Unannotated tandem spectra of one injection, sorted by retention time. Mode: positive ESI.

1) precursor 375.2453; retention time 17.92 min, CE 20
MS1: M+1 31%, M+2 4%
45.0332 2
55.0530 2
220.9992 1
245.8964 2
249.1027 2
357.2875 3
375.2440 100

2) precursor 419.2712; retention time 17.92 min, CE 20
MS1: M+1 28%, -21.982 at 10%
40.9626 3
45.0331 3
71.0822 3
173.1142 3
180.0998 3
203.0225 1
265.1782 1
270.1977 1
290.3045 1
291.8625 1
293.1341 3
312.0818 1
324.0616 1
328.7384 1
352.0051 1
356.1515 1
389.6846 1
406.9328 1
417.2318 1
419.2706 100

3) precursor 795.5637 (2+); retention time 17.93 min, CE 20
146.9798 26
184.0707 100
185.0731 9
575.4958 7
577.5109 10
597.4777 9
599.4926 18
600.4991 7
603.5223 7
621.4828 12
625.5072 9
627.5174 7
723.4866 7
757.5419 7
758.5594 10
780.5388 12
781.5467 22
782.5579 51
783.5588 27
784.5634 10
798.5273 8
804.5408 30
806.5439 13
808.5712 22
809.5741 21
809.6416 11
810.5862 12
811.5901 8

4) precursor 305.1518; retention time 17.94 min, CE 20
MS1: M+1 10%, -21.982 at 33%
58.0644 91
78.9140 4
81.0419 28
90.9804 4
105.1424 4
117.1207 4
203.2555 4
212.2365 29
246.1004 13
253.7557 4
273.1822 4
305.1536 100

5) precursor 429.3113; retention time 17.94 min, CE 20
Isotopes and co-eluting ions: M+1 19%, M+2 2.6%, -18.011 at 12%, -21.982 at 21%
132.9405 6
162.9448 24
169.9007 6
211.2378 6
215.0333 30
308.2011 6
311.2874 18
333.7759 6
382.9026 10
399.2580 35
429.3102 100

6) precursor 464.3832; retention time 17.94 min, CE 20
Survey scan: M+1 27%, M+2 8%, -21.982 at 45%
279.1528 1
355.2797 1
397.2788 1
464.3828 100

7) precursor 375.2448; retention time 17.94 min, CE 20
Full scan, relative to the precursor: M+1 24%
42.9176 1
43.0527 2
80.9826 1
91.1085 1
159.0395 1
183.0907 2
207.8161 1
269.7613 1
289.2905 1
333.9218 2
357.2909 2
372.6642 1
375.2461 100

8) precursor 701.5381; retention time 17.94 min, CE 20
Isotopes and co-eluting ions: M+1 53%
41.0379 4
55.0590 3
120.9637 3
121.0986 3
135.1140 10
161.1294 3
162.1345 3
184.0710 29
202.1674 3
275.2695 3
302.6960 3
315.1902 3
331.1802 4
333.1763 3
333.1993 86
334.2007 6
335.1583 3
335.2141 55
336.2159 3
349.1943 3
382.3629 3
680.0949 3
701.5401 100

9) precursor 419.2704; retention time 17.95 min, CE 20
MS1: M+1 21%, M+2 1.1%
56.9631 3
57.0690 5
125.9545 1
189.1675 1
274.0682 2
280.9309 1
293.1361 3
296.6837 2
303.2126 3
305.2251 3
377.2415 1
404.3718 3
417.0199 1
419.2706 100

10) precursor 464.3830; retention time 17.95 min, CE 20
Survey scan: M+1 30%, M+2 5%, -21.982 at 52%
45.0341 4
120.0890 1
124.9982 4
148.9261 2
156.0746 1
157.0943 1
176.9343 1
377.1859 2
377.2011 1
405.2290 1
410.1860 1
464.3832 100

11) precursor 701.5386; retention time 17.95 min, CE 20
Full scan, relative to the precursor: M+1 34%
61.0468 4
67.0514 3
69.0692 3
111.1150 3
123.1150 2
137.0550 4
137.0933 3
147.1136 5
175.1491 3
184.0707 36
185.0736 4
235.1268 3
235.2366 2
332.1845 2
333.1990 76
334.2022 17
335.2140 72
335.2492 5
336.2143 8
369.3474 5
505.3522 2
563.4375 4
598.0222 3
660.2809 3
682.4952 3
685.5214 3
686.5426 3
701.5370 100

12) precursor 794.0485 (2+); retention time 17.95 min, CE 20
86.0949 31
124.9995 21
146.9791 96
184.0703 100
441.2311 12
577.5123 24
597.4774 14
599.4933 21
600.4954 17
621.4818 37
622.4770 15
625.5052 21
627.5172 25
735.5188 12
780.5386 33
781.5466 31
782.5563 72
783.5590 52
784.5612 16
795.5941 12
796.5280 18
804.5397 77
805.5416 20
807.5596 23
808.5665 40
809.5753 35
810.5710 15
810.5883 20

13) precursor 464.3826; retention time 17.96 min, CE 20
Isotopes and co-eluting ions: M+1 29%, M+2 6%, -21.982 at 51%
44.0486 3
57.0701 2
62.9811 3
233.0809 2
359.1656 1
387.0742 2
391.2032 1
425.2991 1
464.3832 100

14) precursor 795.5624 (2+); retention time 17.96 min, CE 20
135.1152 9
146.9802 100
184.0707 88
265.2469 9
441.2334 7
576.4963 8
577.5115 11
597.4787 8
598.4798 14
599.4972 18
603.5222 11
621.4792 7
622.4741 7
626.5113 9
760.5734 9
780.5426 24
782.5559 62
783.5594 44
784.5674 10
797.6043 7
798.5270 15
804.5408 20
805.5419 18
807.5504 9
808.5710 29
809.5732 14
810.5792 12
811.5865 10

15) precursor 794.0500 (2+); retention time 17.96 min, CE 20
86.0944 16
114.0636 11
146.9791 100
165.1592 12
184.0693 70
313.2672 13
577.5048 18
599.4930 38
625.5059 16
721.4615 14
723.4775 16
724.4933 16
749.4983 12
758.5573 14
760.5745 12
780.5378 33
781.5430 22
782.5580 76
783.5649 41
784.5622 20
796.5170 23
796.7756 12
804.5380 39
805.5429 42
806.5554 30
808.5714 62
810.5912 21
832.5677 16

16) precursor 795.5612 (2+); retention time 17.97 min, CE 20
57.0706 8
109.0995 10
146.9795 81
184.0709 100
204.1796 8
597.4772 17
599.4940 15
601.5039 11
621.4760 12
625.5074 14
653.5970 8
723.4808 12
759.5576 14
760.5692 7
780.5471 15
781.5436 10
782.5545 68
782.5995 9
783.5582 35
797.5131 17
798.5245 19
799.5347 11
804.5370 16
805.5480 9
806.5478 8
808.5674 10
809.5714 12
833.6371 9

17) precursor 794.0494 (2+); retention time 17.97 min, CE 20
55.0540 10
146.9802 83
184.0702 71
415.2078 14
467.2469 13
489.2317 19
575.4943 12
577.5141 15
599.4958 23
621.4750 11
622.4763 10
622.6514 11
721.4637 18
780.5424 36
781.5399 36
782.5557 100
783.5595 46
784.5650 22
795.5603 18
795.6006 13
796.5208 19
804.5405 49
805.5481 11
806.5527 17
808.5757 21
809.5793 17
810.5910 15
832.5576 13

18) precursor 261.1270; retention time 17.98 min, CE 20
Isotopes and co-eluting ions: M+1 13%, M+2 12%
40.9596 9
44.0723 2
53.9391 2
64.9802 2
66.9485 2
108.9408 2
148.8211 2
150.8797 2
199.0647 2
246.2484 2
261.1268 100

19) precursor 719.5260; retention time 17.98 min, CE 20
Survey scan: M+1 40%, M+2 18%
41.9175 5
62.0617 5
80.0237 5
89.0609 24
108.8916 5
109.0926 6
184.0701 84
265.1346 17
334.2076 16
349.1969 12
349.2270 46
351.2057 11
352.1878 18
354.2290 24
367.3312 17
369.3485 20
441.2915 21
447.3504 8
463.2123 17
563.3633 16
579.5265 22
585.8292 15
593.4492 14
631.4390 20
717.5211 61
717.5688 30
717.9788 14
719.5309 100

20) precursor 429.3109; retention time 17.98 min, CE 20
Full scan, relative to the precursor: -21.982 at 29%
60.0574 5
160.0343 5
215.1851 5
222.8702 5
228.0313 5
228.1288 21
281.9593 5
284.0296 17
311.1384 5
321.2075 24
350.0086 5
371.1575 10
374.0005 5
379.7183 5
407.6624 5
412.3606 17
429.3104 100

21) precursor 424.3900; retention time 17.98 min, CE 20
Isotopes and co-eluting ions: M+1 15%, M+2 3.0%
40.9644 47
43.0541 78
80.0687 8
89.1117 8
110.0936 40
114.1008 8
119.0846 35
139.0733 8
141.1420 8
215.0445 8
225.8223 8
234.7975 8
266.2794 30
271.1467 33
280.0465 8
284.0799 8
284.2654 8
317.1500 8
355.1917 23
365.1866 32
393.4136 8
395.4300 8
400.3050 8
418.2083 8
424.3925 100

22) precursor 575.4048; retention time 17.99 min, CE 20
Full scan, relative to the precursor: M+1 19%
40.0024 2
106.0080 2
109.9274 2
136.0461 12
166.2149 2
276.9985 2
289.7184 2
296.3666 2
308.7477 2
345.7316 2
348.2993 2
350.1733 2
371.1973 7
380.9382 2
384.1106 2
393.2260 8
417.4497 4
455.3306 4
464.3735 9
464.4073 4
491.1954 3
495.2935 7
497.9655 9
510.9458 2
557.3564 3
565.3088 2
573.4283 6
575.4053 100

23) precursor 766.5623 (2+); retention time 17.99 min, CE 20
71.0848 21
122.1001 24
135.1148 32
146.9785 56
184.0698 100
237.2195 17
243.2075 17
307.2534 18
378.3259 23
415.0362 21
577.5197 20
583.4952 19
606.4343 21
697.4682 19
706.4722 19
753.3618 21
753.5776 24
754.5221 33
756.5366 23
764.5735 19
766.5662 84
768.5614 36
768.5806 33
769.0386 20
769.5904 17
780.5341 24
782.5504 51
898.2053 25

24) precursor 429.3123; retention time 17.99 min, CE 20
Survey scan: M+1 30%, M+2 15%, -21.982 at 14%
42.0420 12
57.0697 12
70.9681 3
81.9558 3
151.0187 10
175.9167 3
224.8833 3
248.2031 3
257.3007 3
325.3073 10
345.2325 10
371.1518 7
402.6638 3
410.4247 10
429.3130 100

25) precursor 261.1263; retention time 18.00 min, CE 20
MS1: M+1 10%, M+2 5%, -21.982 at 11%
166.8497 2
181.1098 2
183.9638 2
249.1474 2
255.1999 2
256.7741 2
261.1271 100

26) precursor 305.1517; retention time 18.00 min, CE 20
46.6701 5
58.0641 32
62.9815 20
65.9135 5
69.5060 5
84.0781 5
128.7730 5
167.1137 5
172.0875 5
212.2325 30
212.2603 24
213.2390 16
273.4108 5
305.1516 100

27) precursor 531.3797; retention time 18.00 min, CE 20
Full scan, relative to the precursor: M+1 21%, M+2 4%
43.0629 2
58.0615 2
144.8142 2
147.0327 3
170.8855 2
197.1798 2
242.8981 2
263.0326 2
284.8248 2
343.3364 2
349.0448 2
359.2036 8
366.8374 2
434.9613 2
451.3384 2
488.0063 2
531.3821 100

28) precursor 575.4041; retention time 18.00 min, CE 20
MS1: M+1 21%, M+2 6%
61.9540 1
69.9824 1
120.8374 1
136.0470 11
142.9364 7
265.2396 1
272.0637 1
291.2314 5
301.1942 1
318.9046 1
323.8863 1
329.0662 1
361.1696 6
422.7914 1
454.0974 1
464.3816 6
483.0233 5
547.1386 1
570.4400 1
575.4048 100

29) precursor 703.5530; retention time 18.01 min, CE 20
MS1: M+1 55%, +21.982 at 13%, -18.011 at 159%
57.0352 4
57.0677 2
86.0963 3
121.1019 2
147.1159 2
151.0711 3
184.0701 31
188.1205 3
235.1225 2
316.1962 2
318.2094 3
319.2188 2
333.1975 24
334.2019 7
335.2131 65
336.2168 12
337.2155 3
337.2303 3
701.5379 49
703.5530 100

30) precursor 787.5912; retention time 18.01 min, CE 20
184.0706 100
185.0733 9
186.0740 4
785.5684 6
787.5921 10

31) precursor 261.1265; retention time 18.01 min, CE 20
60.9241 4
101.8898 4
133.8445 4
178.0726 4
186.8186 4
261.1279 100

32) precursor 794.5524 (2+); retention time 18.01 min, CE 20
57.0681 16
86.0960 13
146.9790 69
184.0705 100
467.2420 9
597.4767 13
599.4928 37
599.6958 9
600.4973 9
621.4764 27
626.5825 10
627.5236 9
780.5445 43
782.5587 47
783.5670 22
784.5643 10
787.6561 8
792.5760 11
796.5093 10
804.5416 31
805.5435 18
806.5507 20
807.5559 13
807.6171 10
808.5729 16
809.6342 8
810.5756 18
832.5580 9

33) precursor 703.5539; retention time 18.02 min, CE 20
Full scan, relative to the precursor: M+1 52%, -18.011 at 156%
41.0380 3
93.0697 3
120.0867 2
124.9950 3
175.1463 3
184.0708 31
190.1651 3
333.1981 32
333.2265 2
334.2024 11
335.2159 64
336.2193 10
615.4393 3
700.5936 3
701.5375 31
703.5535 100

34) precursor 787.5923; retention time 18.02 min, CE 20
124.9984 6
184.0707 100
185.0727 6
785.5731 6
787.5945 12

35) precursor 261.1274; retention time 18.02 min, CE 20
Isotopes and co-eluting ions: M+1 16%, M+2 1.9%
134.9560 3
166.9147 3
218.8899 3
261.1282 100

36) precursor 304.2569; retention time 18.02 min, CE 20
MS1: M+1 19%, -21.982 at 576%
58.0633 93
82.9205 16
84.9102 16
91.0523 100
92.0554 82
127.8934 16
189.0685 76
222.2512 16
240.7668 16
253.1952 16
275.3008 16
286.0276 16

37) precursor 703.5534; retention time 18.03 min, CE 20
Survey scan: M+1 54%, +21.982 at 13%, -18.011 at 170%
133.1001 3
149.1302 3
184.0702 25
185.0762 3
284.2621 3
287.2679 3
301.2108 3
333.1990 27
334.2026 12
335.2141 80
336.2199 15
337.2202 3
701.5375 38
703.5529 100

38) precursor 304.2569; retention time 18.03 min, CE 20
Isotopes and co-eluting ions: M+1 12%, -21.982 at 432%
58.0638 100
72.0553 9
91.0525 37
105.9918 9
149.9545 9
165.0195 9
184.8730 9
212.2344 56
239.2085 9
243.2460 40
304.2543 54

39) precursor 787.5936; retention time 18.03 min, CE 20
184.0707 100
185.0740 11
186.0749 4
785.5740 6
787.5927 6

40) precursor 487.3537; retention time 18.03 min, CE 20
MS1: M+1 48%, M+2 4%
45.0373 7
46.0659 13
56.9512 1
124.1113 4
133.8300 1
153.0906 6
176.1461 4
177.1065 3
190.9747 1
212.1159 1
258.9749 1
330.6590 1
376.3159 2
391.4155 8
400.2201 1
424.3902 4
442.3944 2
445.3380 4
447.4820 2
456.7539 1
471.3262 3
476.2932 1
487.3542 100

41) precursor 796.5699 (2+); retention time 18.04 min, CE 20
60.0802 9
87.0979 7
146.9796 29
158.9620 9
184.0706 100
314.2739 8
577.5115 20
599.4970 13
606.5455 8
640.4439 8
723.4904 11
760.5706 11
780.5381 18
782.5596 46
783.5563 21
786.5892 11
796.5758 12
798.5319 11
799.5279 12
804.5371 13
805.5402 14
806.5588 10
808.5663 26
809.5683 23
809.6359 9
810.5889 19
811.5845 25
834.5742 12

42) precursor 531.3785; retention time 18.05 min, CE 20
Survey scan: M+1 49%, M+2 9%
126.0904 2
141.1118 8
161.8328 2
193.1594 2
231.9715 2
341.0971 8
347.6777 2
359.2135 8
369.2496 2
461.4889 2
464.3804 9
471.2574 2
494.1363 2
519.5187 2
531.3796 100

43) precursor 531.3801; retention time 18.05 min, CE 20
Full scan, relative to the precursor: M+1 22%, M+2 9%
56.0651 1
73.9785 1
147.1843 1
209.1136 8
212.2624 1
227.7727 1
239.1283 1
261.7545 1
293.0532 1
301.1288 1
315.1744 6
398.2354 1
464.3871 2
473.1867 3
486.6808 1
489.0096 4
527.2314 1
531.3788 100

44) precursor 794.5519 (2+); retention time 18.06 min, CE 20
44.6080 12
93.0697 12
146.9791 88
147.9820 21
184.0708 100
441.2222 11
577.5174 13
578.5141 10
597.4769 14
599.4935 31
600.4964 12
601.4998 12
621.4753 20
780.5358 22
782.5556 73
783.5615 48
794.5553 13
796.5109 23
796.6104 15
797.6082 13
804.5395 54
805.5444 45
806.5600 12
808.5701 26
809.5795 13
809.6436 11
810.5910 23
811.6000 11

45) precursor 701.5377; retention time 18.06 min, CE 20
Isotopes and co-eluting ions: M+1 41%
45.0342 3
60.0780 4
81.0678 3
89.0585 3
104.1067 3
123.1149 2
124.1175 2
124.9972 3
149.1304 3
184.0702 13
195.0983 3
203.1767 3
257.2277 4
271.9164 2
284.2624 3
315.1850 2
331.1793 2
332.1807 2
333.1988 54
333.2907 3
334.2029 13
335.2140 69
336.2185 5
336.2330 2
621.5568 2
701.5378 100

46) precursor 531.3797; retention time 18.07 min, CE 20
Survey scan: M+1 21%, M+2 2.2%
81.8776 2
98.8602 2
160.9403 2
202.2327 5
246.0388 2
260.9973 2
266.7121 2
268.7941 2
289.1886 8
314.2091 8
325.1008 7
334.1722 2
434.8958 2
464.3769 2
467.7768 2
472.2201 2
477.2885 2
516.5038 5
531.3790 100

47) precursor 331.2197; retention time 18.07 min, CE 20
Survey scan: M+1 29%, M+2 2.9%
45.0323 66
81.0279 12
104.9780 12
160.0959 77
207.8999 12
240.2642 53
301.1697 12
307.3353 12
331.2207 100

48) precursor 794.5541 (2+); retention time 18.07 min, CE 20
69.0697 16
85.0984 9
135.1182 14
146.9797 100
181.0228 9
184.0712 82
313.2683 15
489.2304 10
575.4947 14
577.5128 15
600.4993 15
621.4771 16
625.5117 13
626.5045 14
626.5772 13
745.4659 9
758.5673 9
760.5749 15
780.5409 14
781.5396 25
782.5536 51
783.5582 18
784.5673 11
804.5421 67
805.5433 36
806.5502 27
808.5724 44
809.6337 13

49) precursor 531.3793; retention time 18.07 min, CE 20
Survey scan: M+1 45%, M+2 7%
45.0323 8
81.1071 2
82.8919 2
136.1821 2
160.0462 2
202.0160 2
211.1715 2
224.7513 2
231.2825 2
262.0190 2
266.7982 2
279.0952 2
294.2733 2
359.2036 5
365.0094 2
405.8553 7
457.2808 3
457.9303 2
464.3813 5
464.3952 4
484.9868 2
513.7527 2
526.5496 2
529.3406 4
531.3804 100

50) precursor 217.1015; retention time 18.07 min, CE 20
68.0046 17
73.0324 100
94.9491 17
150.8682 17
189.1545 17
217.1008 87

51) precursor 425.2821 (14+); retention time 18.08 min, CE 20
43.0527 18
44.3555 11
56.0496 15
65.7120 3
109.6227 3
110.0954 17
114.1462 3
158.1311 18
158.8119 3
162.7659 3
212.1113 3
266.2803 14
301.3224 3
311.4934 3
341.2047 8
359.2459 13
408.3643 8
425.2830 100
427.2421 24
427.2947 11
427.3532 9
427.9993 4
529.5870 3
532.6115 3
671.1078 3
701.8095 3
727.1459 12
742.4878 3

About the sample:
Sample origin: Homo sapiens
MS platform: Bruker TIMS tof MS
Sample: extract: untreated raw urine; material: urine; factor: Metabolite peak Area; sample source: Urine; chromatography: Reversed phase; Bruker Intensity Solo 1.8 C18-2 (2.1 × 100 mm 1.8 μm 90 Å)
Title: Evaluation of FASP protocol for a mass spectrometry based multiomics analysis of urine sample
